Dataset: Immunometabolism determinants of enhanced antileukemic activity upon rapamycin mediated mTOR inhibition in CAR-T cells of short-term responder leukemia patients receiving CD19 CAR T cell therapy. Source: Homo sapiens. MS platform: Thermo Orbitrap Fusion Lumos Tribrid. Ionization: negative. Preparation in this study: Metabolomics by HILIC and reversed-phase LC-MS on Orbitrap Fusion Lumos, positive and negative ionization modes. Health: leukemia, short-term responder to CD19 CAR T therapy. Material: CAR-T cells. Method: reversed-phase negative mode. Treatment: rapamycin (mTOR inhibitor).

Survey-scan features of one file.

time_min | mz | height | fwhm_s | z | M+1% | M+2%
0.21 | 299.8256 | 7.2e4 | 40 | - | - | -
0.21 | 464.7993 | 6.8e4 | 14 | - | - | -
0.21 | 288.8589 | 6.6e4 | 23 | - | - | -
0.23 | 263.8660 | 1.5e5 | 23 | - | - | -
0.23 | 246.8638 | 1.2e5 | 30 | - | - | -
0.23 | 570.7141 | 1.1e5 | 21 | - | - | -
0.23 | 144.9919 | 9.0e4 | 54 | - | - | -
0.24 | 305.8609 | 3.9e5 | 25 | - | - | -
0.24 | 136.8629 | 2.1e5 | 14 | - | - | -
0.24 | 385.8333 | 1.6e5 | 27 | - | - | -
0.24 | 294.8307 | 1.2e5 | 32 | - | - | -
0.24 | 457.7836 | 1.0e5 | 31 | - | - | -
0.24 | 358.8411 | 8.4e4 | 33 | - | - | -
0.25 | 132.8679 | 6.7e5 | 15 | - | - | -
0.25 | 134.8654 | 6.4e5 | 13 | - | - | -
0.25 | 537.7169 | 7.2e4 | 26 | - | - | -
0.25 | 291.8544 | 6.7e4 | 26 | - | - | -
0.26 | 455.7872 | 2.9e5 | 24 | - | - | -
0.26 | 297.8273 | 2.3e5 | 22 | - | - | -
0.26 | 523.7743 | 1.2e5 | 28 | - | - | -
0.26 | 644.7150 | 1.2e5 | 19 | - | - | -
0.26 | 461.7942 | 9.4e4 | 26 | - | - | -
0.26 | 357.8383 | 8.9e4 | 21 | - | - | -
0.27 | 611.7177 | 7.2e4 | 22 | - | - | -
0.28 | 465.7874 | 8.6e4 | 21 | - | - | -
0.31 | 375.8434 | 4.0e5 | 31 | - | - | -
0.31 | 180.9735 | 2.8e5 | 44 | - | - | -
0.31 | 496.7888 | 1.7e5 | 28 | - | - | -
0.31 | 190.8886 | 1.1e5 | 51 | - | - | -
0.31 | 511.7920 | 1.1e5 | 21 | - | - | -
0.31 | 159.8939 | 8.4e4 | 54 | - | - | -
0.31 | 188.8878 | 8.1e4 | 50 | - | - | -
0.34 | 566.7714 | 1.2e5 | 32 | - | - | -
0.34 | 492.7711 | 7.8e4 | 27 | - | - | -
0.35 | 407.7815 | 3.2e5 | 30 | - | - | -
0.35 | 395.7807 | 8.0e4 | 41 | - | - | -
0.35 | 488.7555 | 6.7e4 | 26 | - | - | -
0.36 | 217.8608 | 7.2e4 | 45 | - | - | -
0.36 | 184.8898 | 6.6e4 | 51 | - | - | -
0.37 | 469.7811 | 4.3e5 | 44 | - | - | -
